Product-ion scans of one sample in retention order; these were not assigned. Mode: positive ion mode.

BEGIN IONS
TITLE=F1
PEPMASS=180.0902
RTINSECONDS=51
105.069 32
107.085 93
109.041 49
123.013 39
127.046 81
131.047 65
135.041 41
139.971 55
141.026 65
143.001 45
147.039 47
151.040 103
151.080 47
151.109 51
152.074 47
153.032 99
155.038 34
155.059 79
157.092 71
159.079 61
161.063 36
162.080 41
171.059 39
171.084 999
173.085 69
180.091 484
END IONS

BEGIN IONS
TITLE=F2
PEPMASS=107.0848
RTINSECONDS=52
79.052 104
80.062 95
91.053 66
92.060 73
97.993 60
105.072 54
107.085 999
END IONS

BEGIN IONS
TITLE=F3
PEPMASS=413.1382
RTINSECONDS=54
125.100 67
141.022 64
157.084 81
169.095 96
183.094 168
196.064 75
199.064 93
203.095 87
206.965 110
221.052 58
225.085 145
226.114 67
241.096 64
246.114 110
247.143 84
250.074 84
251.091 113
251.125 67
253.101 348
257.075 75
267.047 58
277.091 61
289.072 93
293.065 70
295.069 93
302.103 90
323.076 58
333.105 78
347.141 67
348.097 75
359.043 78
391.081 58
395.099 61
399.141 145
411.122 125
413.138 999
END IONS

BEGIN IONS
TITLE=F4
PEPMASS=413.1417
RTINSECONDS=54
97.100 99
116.069 89
149.052 70
165.110 70
167.077 83
174.095 134
183.099 77
190.061 70
221.060 109
225.108 83
225.131 73
229.041 83
239.082 96
245.118 96
251.016 70
251.106 137
253.028 80
253.106 160
254.097 86
261.131 118
270.074 73
271.018 73
271.060 80
280.123 86
295.073 99
301.217 77
331.144 105
336.101 77
342.086 70
360.087 89
365.214 93
376.168 80
382.058 73
396.165 77
411.199 150
413.140 999
END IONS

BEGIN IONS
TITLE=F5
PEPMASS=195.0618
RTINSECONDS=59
100.048 53
108.081 47
119.002 50
127.048 76
135.101 76
149.069 76
152.055 58
156.026 53
166.037 84
173.036 87
176.072 53
183.057 171
191.015 89
195.063 999
END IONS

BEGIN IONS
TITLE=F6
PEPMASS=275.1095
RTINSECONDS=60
118.087 47
123.045 69
127.072 49
131.080 45
159.001 40
163.049 60
169.047 40
181.208 36
182.087 38
192.977 45
196.046 53
204.084 51
207.134 47
216.091 51
217.016 60
217.105 38
228.093 38
233.052 38
234.085 62
235.090 40
241.086 38
249.039 45
257.098 53
257.156 47
258.171 53
259.118 78
265.062 60
273.214 45
275.110 999
END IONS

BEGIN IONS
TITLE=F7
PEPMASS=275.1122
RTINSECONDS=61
98.069 57
121.063 74
136.931 46
139.072 46
166.982 50
177.013 46
183.063 103
191.086 52
203.076 35
208.079 66
216.112 35
217.098 52
220.135 39
223.139 35
230.071 46
234.106 81
239.088 44
253.086 37
256.166 55
259.148 57
265.049 42
273.044 39
275.109 999
END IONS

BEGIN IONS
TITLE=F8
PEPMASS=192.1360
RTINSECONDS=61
119.050 184
123.056 55
127.032 55
133.104 83
135.042 48
140.067 69
146.061 45
147.046 81
152.036 50
154.943 45
158.088 50
160.073 72
169.058 81
172.039 55
178.985 83
182.071 64
192.137 999
END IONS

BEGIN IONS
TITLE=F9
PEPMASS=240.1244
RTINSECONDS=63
89.059 999
107.066 73
121.061 92
123.080 89
126.053 92
127.072 76
129.042 183
131.012 73
133.015 101
133.087 794
134.094 126
137.083 79
139.052 149
141.098 107
147.040 76
147.058 73
157.015 107
165.095 76
177.006 73
177.109 326
179.034 79
181.050 89
181.085 79
191.037 92
193.096 89
194.028 107
196.048 104
201.995 76
203.067 149
207.129 82
218.044 161
222.118 85
223.095 117
223.138 82
230.085 158
240.123 648
END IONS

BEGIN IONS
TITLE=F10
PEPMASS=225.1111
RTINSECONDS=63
87.046 84
90.055 79
94.073 52
95.045 41
98.978 52
99.041 68
127.039 41
133.051 64
136.078 70
138.054 43
139.049 79
140.050 52
142.034 52
144.108 59
151.076 100
157.987 48
168.999 41
170.094 52
177.015 39
183.063 52
192.116 79
203.051 50
207.100 43
208.095 41
209.081 39
209.154 39
211.027 43
223.094 36
225.110 999
END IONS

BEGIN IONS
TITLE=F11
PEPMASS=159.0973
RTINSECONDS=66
81.067 55
95.084 39
97.064 329
97.992 31
99.079 33
106.991 33
113.099 45
114.100 37
123.079 120
124.998 27
137.018 36
140.035 31
141.089 999
142.087 30
143.091 36
145.013 27
152.956 33
END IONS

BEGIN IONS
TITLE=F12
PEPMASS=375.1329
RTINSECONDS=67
86.096 624
119.049 999
137.055 400
151.112 424
154.939 400
157.095 749
159.106 774
174.053 424
181.079 400
183.099 574
190.105 500
202.043 574
205.076 874
211.026 574
225.121 824
233.031 424
237.035 649
241.110 449
243.136 424
246.106 449
246.985 574
259.075 674
287.047 424
289.068 599
290.084 649
293.069 624
299.090 949
303.066 624
315.110 500
321.091 699
338.080 449
339.040 424
348.312 899
353.080 599
360.163 449
373.135 699
END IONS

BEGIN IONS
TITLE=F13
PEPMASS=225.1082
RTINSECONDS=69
83.052 30
83.073 29
84.957 17
97.069 36
119.089 22
121.065 21
138.053 22
151.106 19
151.849 19
165.128 28
167.139 23
169.017 22
170.912 26
173.014 17
173.135 20
178.087 25
179.953 31
190.118 40
191.108 18
191.143 23
194.045 29
195.033 25
195.101 23
198.969 24
204.049 18
207.068 21
207.100 60
207.993 28
208.070 16
213.046 26
223.091 18
225.109 999
END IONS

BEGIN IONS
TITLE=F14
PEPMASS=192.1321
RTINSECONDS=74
99.039 657
104.994 447
119.028 552
119.051 999
119.085 500
128.069 447
157.034 867
159.075 867
174.088 683
END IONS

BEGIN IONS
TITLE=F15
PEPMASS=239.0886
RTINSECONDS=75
99.042 185
113.019 266
131.069 145
135.085 145
136.032 298
159.083 169
169.010 226
178.103 169
179.045 185
181.083 153
187.136 169
205.046 169
222.089 201
227.051 185
229.995 226
231.038 201
239.091 999
END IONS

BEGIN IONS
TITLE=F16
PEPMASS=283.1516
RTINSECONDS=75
85.027 72
89.062 59
115.033 72
116.069 75
117.051 53
128.030 72
137.019 53
145.018 78
153.019 53
154.089 119
159.117 69
160.988 59
164.958 97
165.012 75
178.106 53
197.162 144
199.097 78
202.053 56
209.114 50
223.093 62
224.046 72
246.918 134
248.105 62
265.102 69
265.142 131
268.981 56
283.153 999
END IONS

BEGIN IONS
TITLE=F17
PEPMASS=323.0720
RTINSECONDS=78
86.908 55
128.033 143
159.967 52
161.022 200
171.001 69
183.020 52
185.043 255
189.040 69
198.077 71
202.099 85
206.080 85
211.039 44
227.061 74
227.150 63
241.031 44
249.068 77
251.000 88
251.282 49
252.095 58
253.090 52
261.065 69
277.037 47
281.089 55
283.052 60
287.068 63
303.134 244
304.109 52
305.106 49
321.158 195
321.202 55
323.072 999
END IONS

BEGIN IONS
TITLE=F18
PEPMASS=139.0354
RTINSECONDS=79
85.026 102
97.062 218
98.063 54
109.065 87
116.968 81
120.995 69
121.028 999
121.067 150
139.038 730
END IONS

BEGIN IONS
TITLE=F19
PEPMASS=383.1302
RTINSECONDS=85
112.077 75
130.999 67
157.041 67
181.038 61
183.098 275
193.087 81
200.086 72
203.001 72
203.117 58
204.959 58
221.011 55
221.084 70
222.080 58
223.093 921
224.983 70
225.047 58
225.112 180
237.039 64
239.044 78
243.051 58
250.095 72
251.030 64
258.778 70
260.054 96
271.102 107
277.121 58
279.098 70
291.075 64
291.147 75
311.056 98
316.085 96
324.155 61
367.128 67
367.173 61
381.192 78
383.132 999
END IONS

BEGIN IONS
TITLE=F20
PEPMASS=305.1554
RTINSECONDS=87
89.059 53
99.046 53
109.060 69
115.054 66
123.080 53
127.038 48
136.931 55
137.060 127
142.018 82
151.037 95
153.066 50
165.017 61
165.052 66
168.145 48
178.038 58
186.853 55
187.079 87
188.029 58
205.073 124
206.052 48
209.080 45
213.109 50
218.006 48
230.031 55
241.137 100
243.115 85
252.130 71
255.056 53
255.987 50
258.086 55
259.120 85
271.121 58
287.114 55
303.090 63
303.151 140
305.155 999
END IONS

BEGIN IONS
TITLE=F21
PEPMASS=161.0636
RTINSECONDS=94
89.028 89
119.084 48
126.042 56
127.037 63
130.045 76
131.978 101
132.078 56
138.041 322
139.029 71
139.051 223
147.050 66
148.060 127
157.010 74
161.065 999
END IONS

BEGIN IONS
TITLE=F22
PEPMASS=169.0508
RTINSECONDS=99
81.032 19
84.084 27
84.959 78
97.032 21
99.046 24
109.027 124
111.005 69
111.041 29
123.076 23
123.109 26
124.084 28
126.033 181
127.037 34
127.081 43
139.109 19
141.055 904
142.062 60
151.054 32
151.075 42
153.090 55
154.028 23
158.046 34
167.101 19
169.049 999
END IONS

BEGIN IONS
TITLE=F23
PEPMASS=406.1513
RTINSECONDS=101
104.072 126
125.061 53
129.054 108
133.111 68
147.043 55
151.039 126
165.055 55
168.075 44
171.089 53
180.014 51
182.112 71
191.106 53
197.047 46
209.043 128
209.073 112
209.119 66
217.039 46
218.040 57
222.080 60
224.011 62
235.046 66
237.104 44
250.145 49
259.089 60
270.145 57
274.111 42
274.994 53
303.084 999
304.106 75
305.104 60
306.210 42
311.061 51
318.101 42
319.102 46
380.200 66
386.144 49
END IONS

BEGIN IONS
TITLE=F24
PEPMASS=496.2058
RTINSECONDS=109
125.057 60
127.040 44
139.036 56
153.054 156
154.059 56
155.084 60
167.072 40
170.056 46
182.066 42
185.079 999
186.021 42
186.081 109
196.981 36
229.102 43
232.052 39
246.077 36
257.134 38
262.112 34
263.091 69
267.110 44
281.103 39
281.137 74
285.163 101
297.091 49
297.118 36
312.114 43
318.123 49
347.130 127
353.112 39
354.159 40
369.114 39
380.144 35
432.129 62
435.062 36
493.066 35
493.161 46
END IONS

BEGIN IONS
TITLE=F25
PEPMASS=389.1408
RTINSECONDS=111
102.038 96
105.089 83
137.023 86
137.058 119
148.046 86
160.175 76
169.083 76
175.074 76
181.048 93
185.082 136
187.098 79
192.093 112
203.086 76
203.129 83
221.036 89
241.138 106
253.070 96
255.136 99
257.096 169
259.033 76
261.124 89
267.092 86
275.145 76
295.112 199
304.103 76
322.118 79
329.128 126
340.089 83
341.134 76
352.075 93
360.067 83
369.145 83
387.110 79
387.159 337
387.196 106
389.142 999
END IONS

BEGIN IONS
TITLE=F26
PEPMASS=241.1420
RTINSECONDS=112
91.056 62
96.052 40
102.090 70
113.937 65
123.116 62
124.086 75
130.050 52
131.078 50
134.058 80
139.107 80
146.021 47
149.098 40
158.101 75
158.995 50
159.121 45
180.101 47
181.054 137
182.049 70
182.999 65
183.075 57
195.108 95
197.081 75
204.055 77
205.040 80
205.118 117
213.074 62
217.078 157
223.095 52
223.126 47
225.052 75
225.116 145
230.086 50
241.141 999
END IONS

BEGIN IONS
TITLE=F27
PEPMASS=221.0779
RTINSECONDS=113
98.973 62
117.054 62
119.087 54
121.061 64
123.089 69
128.019 49
134.087 57
138.098 47
139.071 103
151.068 64
163.074 76
175.038 69
192.942 54
193.019 71
195.063 62
203.072 42
203.100 42
203.128 52
217.069 57
221.076 999
END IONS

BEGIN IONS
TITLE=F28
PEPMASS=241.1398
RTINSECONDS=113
79.058 62
115.039 81
123.046 69
130.873 50
133.099 84
143.103 78
149.088 59
151.076 94
152.052 84
153.095 69
158.132 103
158.992 59
171.078 69
177.088 66
181.080 137
194.125 72
197.155 59
201.037 106
205.126 62
207.099 125
213.023 56
218.036 59
223.138 62
224.094 69
228.065 100
229.070 75
231.087 66
239.128 75
241.141 999
END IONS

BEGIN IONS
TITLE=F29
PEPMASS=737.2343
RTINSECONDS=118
133.048 77
153.055 61
185.080 361
186.081 42
201.004 60
202.050 47
227.096 60
251.082 41
260.089 47
260.145 47
262.155 68
272.180 42
317.122 67
333.106 47
340.085 42
351.098 77
353.159 41
374.178 41
385.071 69
393.154 57
397.157 41
403.059 41
403.091 60
453.130 58
495.159 52
496.666 44
498.148 999
498.201 99
498.653 941
499.157 129
500.199 42
500.654 71
501.154 171
517.120 129
518.120 42
699.167 41
END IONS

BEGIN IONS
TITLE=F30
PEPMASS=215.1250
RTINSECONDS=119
86.062 52
93.069 52
111.079 59
145.069 44
164.080 90
168.071 77
169.080 54
170.011 65
171.028 46
179.109 70
185.068 70
197.076 72
197.114 49
198.117 41
198.152 126
199.155 49
215.124 999
END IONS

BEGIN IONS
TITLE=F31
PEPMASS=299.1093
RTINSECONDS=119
99.046 92
108.081 95
118.015 98
133.053 106
155.036 162
159.003 92
161.094 128
163.052 95
173.051 87
176.995 92
183.110 89
185.081 338
192.076 145
194.055 176
197.077 265
207.100 98
209.056 128
209.081 212
214.040 92
219.100 156
223.050 162
223.101 98
224.080 84
234.080 87
235.995 89
239.088 103
245.118 114
251.091 304
259.064 999
263.070 95
265.151 112
268.073 625
269.071 84
277.072 128
297.132 251
299.107 92
END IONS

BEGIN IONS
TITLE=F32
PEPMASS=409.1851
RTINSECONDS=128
115.006 17
123.079 23
137.098 17
161.060 19
163.098 16
178.082 17
179.083 21
184.065 16
203.057 19
204.077 17
209.080 51
215.070 17
220.094 15
223.094 32
225.111 24
226.006 16
228.070 17
230.077 18
232.047 16
235.122 17
240.108 16
241.145 35
275.135 17
278.166 90
286.107 16
288.080 17
318.095 22
344.107 16
350.713 18
365.146 22
368.231 17
391.193 161
395.097 16
406.672 16
407.185 85
409.188 999
END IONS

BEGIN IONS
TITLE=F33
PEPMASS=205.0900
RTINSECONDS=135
79.003 25
108.011 22
123.060 15
124.970 16
126.056 20
131.054 28
133.088 33
135.119 17
139.049 20
145.010 18
146.093 21
148.057 31
149.093 55
151.159 22
161.062 98
161.088 27
174.075 24
183.077 126
185.013 23
188.099 16
189.046 43
189.089 19
194.129 17
205.090 999
END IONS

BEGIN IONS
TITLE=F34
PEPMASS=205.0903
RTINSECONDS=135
95.085 17
115.052 15
117.038 29
125.021 37
135.081 16
135.108 21
143.057 36
144.043 26
145.017 14
147.037 24
149.098 86
159.024 29
159.080 16
159.118 34
161.067 50
161.085 37
169.091 20
175.073 23
177.048 34
183.078 144
189.041 64
189.114 25
197.024 18
205.090 999
END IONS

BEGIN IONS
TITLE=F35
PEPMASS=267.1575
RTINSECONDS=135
85.029 64
100.049 67
107.081 64
109.067 67
111.081 69
119.085 136
123.078 62
124.109 59
129.045 110
129.071 64
132.054 67
151.063 77
152.111 67
155.105 62
157.036 82
163.110 80
173.090 121
175.044 85
176.046 64
177.057 67
188.116 92
195.097 100
200.040 64
207.138 77
209.115 159
221.078 103
227.054 123
231.132 149
233.138 64
245.080 90
249.044 82
249.112 134
249.154 92
255.078 69
265.144 80
267.154 999
END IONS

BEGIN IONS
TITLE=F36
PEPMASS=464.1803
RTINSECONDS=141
85.030 131
97.025 75
109.098 82
115.040 84
127.036 83
135.115 109
137.061 61
145.050 60
153.127 826
154.130 109
161.097 58
193.085 144
199.114 91
225.112 68
227.081 83
247.130 126
251.125 60
265.144 999
266.147 160
266.246 62
267.149 90
295.101 104
303.080 65
317.137 58
321.104 217
339.119 131
363.104 73
374.146 125
374.651 93
381.121 79
383.155 108
445.211 83
445.269 127
446.274 107
449.170 169
464.183 635
END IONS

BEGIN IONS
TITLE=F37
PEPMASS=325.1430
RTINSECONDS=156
107.049 136
109.064 104
115.053 161
123.048 83
131.050 90
137.058 169
153.056 81
158.064 108
159.080 75
160.081 104
169.064 111
175.074 115
176.082 106
181.052 215
189.068 113
189.093 115
190.099 113
192.111 102
203.083 77
223.130 88
231.074 108
237.160 75
241.081 282
247.103 98
250.113 75
251.126 71
255.101 94
269.075 136
269.141 69
297.149 382
298.139 81
305.133 125
307.129 864
308.137 129
323.145 763
325.144 999
END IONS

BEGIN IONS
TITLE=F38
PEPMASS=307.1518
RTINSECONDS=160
99.045 32
109.097 29
128.043 28
135.082 58
136.032 34
155.048 40
166.078 50
167.072 41
169.053 30
169.084 28
173.002 28
183.114 34
184.094 31
185.138 37
187.086 37
189.086 38
190.137 32
211.092 102
213.073 32
222.986 29
227.123 37
230.095 30
234.088 41
237.106 36
249.111 82
251.142 41
255.119 29
260.153 42
264.162 30
265.104 31
271.168 30
272.102 29
289.101 36
289.142 34
305.128 83
307.153 999
END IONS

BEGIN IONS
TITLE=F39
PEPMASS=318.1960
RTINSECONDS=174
80.056 304
89.060 999
102.068 158
107.048 250
109.063 121
124.080 236
125.087 166
133.086 673
139.071 98
147.048 115
147.083 87
165.021 155
165.055 121
166.067 98
167.033 926
168.102 93
171.063 115
177.107 234
179.032 146
183.064 138
184.045 113
201.030 104
211.076 146
212.056 93
213.109 158
221.140 87
227.129 248
244.117 90
245.138 155
265.148 101
283.148 87
284.085 115
287.094 107
289.022 101
300.162 146
301.167 211
END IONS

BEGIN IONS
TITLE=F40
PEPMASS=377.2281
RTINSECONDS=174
85.062 46
87.046 102
89.059 797
90.063 51
101.061 92
124.080 80
126.079 65
127.040 45
133.085 999
139.094 56
142.091 42
145.084 171
148.089 58
151.095 68
155.096 58
161.098 164
175.091 54
177.108 265
189.117 55
192.118 156
195.118 84
205.126 62
213.160 41
221.134 81
233.135 52
235.145 39
236.143 61
239.150 43
249.134 54
283.174 85
319.122 40
327.209 40
357.228 39
371.219 39
375.185 51
375.211 45
END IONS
